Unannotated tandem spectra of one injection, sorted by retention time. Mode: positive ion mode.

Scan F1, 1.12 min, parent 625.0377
331.956 / 2;
393.973 / 3;
413.979 / 2;
415.974 / 2;
455.990 / 3;
475.995 / 4;
477.992 / 6;
540.007 / 14;
558.018 / 4;
622.029 / 100;
623.032 / 16

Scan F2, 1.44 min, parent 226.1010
81.043 / 4;
82.051 / 4;
83.058 / 15;
93.043 / 8;
95.059 / 5;
109.040 / 2;
109.062 / 7;
110.071 / 68;
111.074 / 3;
111.095 / 2;
121.038 / 3;
136.052 / 100;
137.051 / 2;
138.104 / 5;
154.063 / 11;
182.058 / 4;
182.095 / 45

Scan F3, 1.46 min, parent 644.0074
82.943 / 6;
267.940 / 6;
269.012 / 7;
292.187 / 10;
306.059 / 5;
319.896 / 6;
320.998 / 7;
385.943 / 6;
411.036 / 6;
418.824 / 6;
419.831 / 5;
426.322 / 7;
437.090 / 7;
451.999 / 5;
483.756 / 6;
497.335 / 7;
602.024 / 6;
644.006 / 100

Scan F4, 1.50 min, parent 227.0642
81.043 / 11;
82.050 / 5;
83.058 / 23;
83.930 / 3;
84.061 / 2;
84.958 / 2;
93.044 / 18;
95.058 / 5;
108.057 / 2;
109.040 / 3;
109.062 / 23;
110.071 / 76;
111.074 / 8;
111.093 / 2;
121.038 / 6;
121.075 / 3;
136.051 / 100;
137.057 / 5;
138.105 / 2;
154.063 / 10;
176.979 / 2;
182.060 / 3;
182.094 / 32;
183.098 / 6;
225.041 / 3

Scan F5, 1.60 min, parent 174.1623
81.069 / 11;
84.958 / 55;
86.094 / 33;
90.902 / 7;
97.007 / 7;
98.096 / 7;
108.958 / 9;
129.067 / 10;
129.103 / 100;
140.986 / 6;
149.939 / 8;
156.965 / 9;
160.090 / 8

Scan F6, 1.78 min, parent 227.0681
81.045 / 11;
82.051 / 10;
83.059 / 26;
84.959 / 5;
93.043 / 5;
95.059 / 15;
96.939 / 5;
97.967 / 5;
97.995 / 6;
109.036 / 5;
109.066 / 16;
110.038 / 5;
110.070 / 82;
111.076 / 10;
111.095 / 10;
112.085 / 5;
121.075 / 5;
126.969 / 6;
135.084 / 5;
136.051 / 100;
138.103 / 15;
139.111 / 5;
154.066 / 15;
164.950 / 5;
180.996 / 5;
182.095 / 60;
182.123 / 6;
208.036 / 6

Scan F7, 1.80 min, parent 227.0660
82.051 / 6;
83.058 / 10;
88.931 / 4;
91.052 / 7;
93.042 / 6;
95.062 / 9;
96.936 / 5;
109.064 / 44;
110.070 / 34;
111.054 / 4;
115.017 / 5;
118.967 / 7;
124.087 / 5;
134.943 / 4;
136.051 / 100;
141.065 / 7;
154.060 / 11;
154.952 / 4;
182.058 / 7;
182.093 / 34;
195.913 / 5;
200.944 / 5;
203.057 / 5;
204.948 / 14

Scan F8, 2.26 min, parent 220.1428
82.063 / 4;
84.043 / 26;
84.080 / 100;
85.081 / 14;
91.040 / 3;
95.046 / 5;
100.075 / 8;
100.989 / 4;
101.077 / 3;
110.096 / 4;
111.093 / 3;
118.946 / 3;
127.086 / 3;
128.074 / 40;
129.025 / 3;
129.076 / 4;
146.991 / 4;
155.086 / 3;
156.103 / 10;
157.103 / 2;
158.115 / 5;
160.899 / 3;
167.000 / 3;
170.967 / 3;
172.040 / 3;
187.935 / 4;
193.111 / 3;
207.027 / 3

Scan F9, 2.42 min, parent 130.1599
75.992 / 7;
78.994 / 7;
84.007 / 4;
84.043 / 38;
85.053 / 7;
86.096 / 6;
88.111 / 100;
89.113 / 15;
103.051 / 5;
127.037 / 6;
130.158 / 53

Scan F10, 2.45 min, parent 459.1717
123.053 / 5;
224.056 / 12;
241.082 / 100;
242.086 / 10

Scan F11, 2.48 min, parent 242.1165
81.042 / 7;
82.050 / 4;
83.059 / 10;
93.044 / 10;
95.060 / 5;
102.128 / 6;
108.055 / 7;
109.063 / 12;
110.071 / 46;
111.055 / 4;
121.041 / 4;
136.051 / 100;
137.053 / 5;
138.105 / 3;
152.072 / 4;
154.061 / 16;
155.066 / 2;
168.080 / 14;
182.094 / 55;
183.099 / 4;
196.073 / 12

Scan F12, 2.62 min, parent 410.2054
91.055 / 10;
110.071 / 18;
112.090 / 8;
116.075 / 5;
118.041 / 5;
121.063 / 6;
130.102 / 5;
136.076 / 52;
138.070 / 9;
141.066 / 8;
142.089 / 6;
156.075 / 6;
158.093 / 21;
160.099 / 6;
164.111 / 6;
175.121 / 26;
182.098 / 8;
185.115 / 7;
208.100 / 100;
247.144 / 31;
259.114 / 6;
305.112 / 8;
305.152 / 8;
347.135 / 7;
350.169 / 7;
364.160 / 6;
368.182 / 6;
410.206 / 29

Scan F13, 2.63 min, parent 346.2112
84.079 / 4;
96.044 / 3;
98.096 / 12;
112.087 / 3;
114.056 / 13;
116.068 / 9;
128.071 / 3;
129.106 / 4;
130.099 / 3;
141.063 / 5;
142.088 / 100;
143.090 / 9;
144.100 / 19;
158.094 / 5;
169.100 / 6;
170.083 / 3;
175.122 / 5;
188.094 / 3;
209.089 / 3;
214.958 / 3;
236.108 / 14;
237.114 / 5;
241.123 / 4;
247.147 / 7;
250.084 / 3;
278.964 / 3;
323.262 / 3;
328.152 / 6

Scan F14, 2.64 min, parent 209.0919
81.028 / 7;
81.066 / 6;
82.049 / 8;
84.078 / 6;
109.065 / 8;
110.073 / 7;
111.051 / 5;
122.056 / 5;
127.997 / 5;
128.103 / 8;
135.006 / 5;
136.050 / 7;
138.105 / 8;
157.017 / 6;
163.051 / 16;
166.960 / 8;
171.050 / 7;
182.103 / 5;
185.019 / 11;
209.090 / 100

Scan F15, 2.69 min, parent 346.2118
90.054 / 18;
98.060 / 9;
112.088 / 54;
113.069 / 15;
126.081 / 10;
141.068 / 20;
142.087 / 35;
156.080 / 13;
170.012 / 9;
171.085 / 10;
183.072 / 9;
184.059 / 14;
184.112 / 37;
188.099 / 11;
195.114 / 20;
201.101 / 14;
202.106 / 9;
205.113 / 9;
212.103 / 13;
230.115 / 16;
241.115 / 14;
241.162 / 13;
242.134 / 9;
247.144 / 100;
248.140 / 22;
287.164 / 23;
300.168 / 24;
346.213 / 32

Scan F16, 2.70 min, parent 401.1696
84.079 / 14;
100.038 / 15;
102.051 / 8;
110.070 / 13;
115.957 / 7;
128.035 / 27;
136.054 / 28;
137.058 / 8;
146.044 / 36;
147.051 / 9;
152.070 / 12;
153.076 / 13;
156.109 / 7;
158.067 / 7;
164.072 / 14;
174.076 / 12;
178.049 / 10;
182.062 / 19;
182.095 / 100;
183.104 / 9;
228.100 / 53;
231.075 / 8;
239.109 / 8;
272.002 / 10;
274.911 / 8;
348.205 / 7;
349.083 / 8;
367.190 / 7

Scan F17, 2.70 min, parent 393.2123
98.059 / 4;
125.995 / 4;
136.919 / 4;
168.913 / 5;
177.113 / 4;
187.143 / 5;
201.865 / 4;
204.936 / 4;
206.117 / 5;
209.091 / 11;
214.026 / 5;
214.065 / 4;
218.037 / 4;
227.114 / 5;
229.135 / 3;
230.018 / 3;
230.920 / 4;
250.110 / 5;
258.098 / 3;
269.062 / 7;
286.948 / 4;
289.093 / 5;
348.153 / 4;
353.263 / 3;
370.957 / 3;
373.964 / 4;
376.938 / 5;
393.212 / 100

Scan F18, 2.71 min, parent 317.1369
84.077 / 4;
85.084 / 3;
86.097 / 3;
86.993 / 4;
87.098 / 4;
98.096 / 8;
102.053 / 2;
102.128 / 3;
114.055 / 14;
130.049 / 2;
130.084 / 4;
141.066 / 5;
141.927 / 2;
142.087 / 100;
143.090 / 8;
151.091 / 7;
152.093 / 3;
158.117 / 9;
179.084 / 18;
182.013 / 3;
207.080 / 6;
208.082 / 4;
218.033 / 2;
225.090 / 5;
227.121 / 2;
229.110 / 2;
272.159 / 3;
312.858 / 2

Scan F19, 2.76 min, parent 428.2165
84.063 / 3;
84.079 / 3;
110.071 / 11;
127.088 / 3;
128.070 / 2;
129.106 / 2;
136.052 / 23;
137.053 / 4;
138.105 / 3;
154.064 / 7;
156.105 / 13;
164.048 / 5;
181.074 / 2;
182.094 / 100;
183.093 / 5;
210.091 / 9;
211.090 / 2;
227.111 / 3;
228.100 / 7;
290.125 / 5;
291.128 / 2;
300.998 / 2;
336.132 / 8;
337.133 / 4;
382.175 / 7

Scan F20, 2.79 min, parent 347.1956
84.055 / 3;
84.994 / 3;
87.094 / 3;
98.059 / 6;
100.112 / 4;
114.050 / 5;
116.070 / 28;
127.045 / 4;
144.104 / 100;
145.105 / 12;
147.075 / 4;
158.031 / 3;
159.077 / 9;
160.051 / 3;
172.097 / 5;
173.103 / 3;
183.030 / 3;
202.026 / 3;
213.074 / 3;
220.046 / 3;
232.183 / 4;
233.168 / 7;
247.980 / 3;
253.030 / 5;
266.086 / 3;
278.187 / 7;
304.166 / 18;
322.183 / 4

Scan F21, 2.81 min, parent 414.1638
83.057 / 12;
95.060 / 7;
109.063 / 15;
110.071 / 33;
111.090 / 11;
121.074 / 9;
136.051 / 86;
137.052 / 11;
138.104 / 48;
139.110 / 10;
154.061 / 6;
164.048 / 20;
164.085 / 44;
180.107 / 5;
181.077 / 9;
182.095 / 100;
183.102 / 10;
192.076 / 5;
208.074 / 12;
210.085 / 6;
210.128 / 29;
226.084 / 10;
227.065 / 12;
227.104 / 6;
254.116 / 95;
255.117 / 16;
257.144 / 7;
300.120 / 14

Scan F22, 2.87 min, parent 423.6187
136.048 / 9;
152.073 / 37;
178.052 / 18;
179.002 / 11;
181.070 / 8;
182.093 / 19;
196.061 / 8;
200.061 / 8;
224.064 / 7;
224.095 / 100;
226.109 / 7;
247.141 / 17;
254.035 / 14;
254.115 / 21;
264.054 / 14;
272.046 / 7;
280.025 / 9;
282.066 / 16;
283.080 / 10;
289.077 / 10;
298.064 / 9;
300.078 / 28;
304.083 / 7;
308.054 / 8;
326.052 / 7;
344.072 / 16;
362.079 / 10;
413.062 / 11

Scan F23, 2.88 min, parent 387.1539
83.062 / 5;
93.044 / 11;
109.064 / 5;
109.075 / 5;
110.071 / 36;
111.075 / 7;
111.086 / 6;
130.066 / 5;
136.052 / 75;
137.057 / 9;
138.102 / 40;
139.104 / 5;
154.062 / 5;
164.042 / 9;
164.083 / 24;
182.095 / 71;
183.106 / 5;
208.074 / 5;
210.089 / 6;
210.127 / 26;
223.083 / 5;
226.083 / 13;
228.097 / 8;
231.111 / 13;
254.116 / 100;
255.119 / 6;
300.124 / 7;
325.130 / 6

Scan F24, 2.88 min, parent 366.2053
84.079 / 63;
91.046 / 10;
93.068 / 9;
98.095 / 11;
120.080 / 100;
129.104 / 24;
130.087 / 32;
142.087 / 20;
146.060 / 9;
146.976 / 10;
147.114 / 43;
148.115 / 24;
155.086 / 9;
179.997 / 10;
186.134 / 9;
192.104 / 55;
193.107 / 9;
204.074 / 11;
208.095 / 10;
221.986 / 8;
239.978 / 9;
249.997 / 9;
255.035 / 9;
274.154 / 9;
300.074 / 18;
306.062 / 11;
320.152 / 9;
366.200 / 13

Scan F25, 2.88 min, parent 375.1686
83.057 / 2;
110.070 / 30;
111.075 / 2;
120.081 / 13;
121.080 / 4;
136.052 / 54;
138.101 / 5;
142.086 / 2;
154.062 / 9;
164.049 / 9;
182.095 / 100;
183.098 / 9;
184.097 / 3;
192.107 / 5;
210.088 / 3;
228.099 / 10;
375.169 / 3

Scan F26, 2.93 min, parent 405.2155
84.080 / 22;
114.059 / 4;
129.103 / 8;
130.088 / 17;
131.068 / 4;
144.083 / 5;
155.044 / 4;
155.081 / 4;
156.102 / 5;
159.095 / 11;
160.115 / 5;
169.081 / 4;
170.060 / 9;
174.089 / 4;
183.076 / 6;
185.075 / 13;
186.076 / 12;
193.991 / 4;
201.029 / 4;
202.070 / 4;
203.085 / 11;
225.089 / 9;
231.116 / 100;
232.112 / 5;
236.005 / 4;
311.070 / 4;
318.105 / 4;
327.191 / 4

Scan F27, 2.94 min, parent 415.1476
103.007 / 12;
109.064 / 5;
110.071 / 23;
114.054 / 6;
136.052 / 41;
138.103 / 13;
154.062 / 8;
156.077 / 10;
159.096 / 12;
164.045 / 8;
164.084 / 15;
172.066 / 12;
182.096 / 90;
183.098 / 13;
190.074 / 8;
210.078 / 11;
223.109 / 7;
226.041 / 36;
232.058 / 100;
244.052 / 47;
253.065 / 5;
254.116 / 12;
255.123 / 6;
262.063 / 71;
263.069 / 13;
280.073 / 29;
327.154 / 6;
413.119 / 6

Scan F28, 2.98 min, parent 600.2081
142.086 / 2;
172.066 / 2;
200.060 / 2;
218.077 / 4;
226.041 / 27;
232.058 / 15;
244.052 / 47;
245.057 / 3;
253.059 / 3;
262.063 / 98;
263.066 / 8;
280.073 / 27;
281.077 / 2;
295.099 / 11;
313.111 / 20;
314.116 / 2;
331.118 / 2;
413.125 / 64;
414.128 / 11;
415.131 / 2;
431.135 / 100;
432.140 / 19;
433.142 / 3

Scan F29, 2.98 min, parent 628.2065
210.078 / 2;
232.058 / 100;
233.061 / 11;
234.063 / 2;
280.084 / 2;
396.087 / 3;
419.130 / 2;
435.115 / 3;
440.088 / 4;
441.126 / 41;
442.124 / 8;
443.091 / 2;
625.046 / 5

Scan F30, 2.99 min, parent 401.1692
83.058 / 8;
84.080 / 8;
109.061 / 9;
110.071 / 34;
115.959 / 5;
124.094 / 5;
136.052 / 59;
137.057 / 7;
138.105 / 25;
154.064 / 7;
164.044 / 18;
164.084 / 19;
182.095 / 100;
183.098 / 9;
208.072 / 10;
210.077 / 12;
210.128 / 17;
211.079 / 26;
212.088 / 7;
219.086 / 6;
226.087 / 19;
231.115 / 11;
237.102 / 6;
244.048 / 6;
254.117 / 58;
255.121 / 11;
256.117 / 6;
383.166 / 11

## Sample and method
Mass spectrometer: maXis
Sample: material: synthetic conjugated bile acid mixture (bile acids CA, CDCA, DCA, HDCA, UDCA, muricholic acids with amino acids); run type: standard; method: maXis Q-ToF LC-MS/MS
Study: Synthetic Conjugated Bile Acid Mixtures qtof
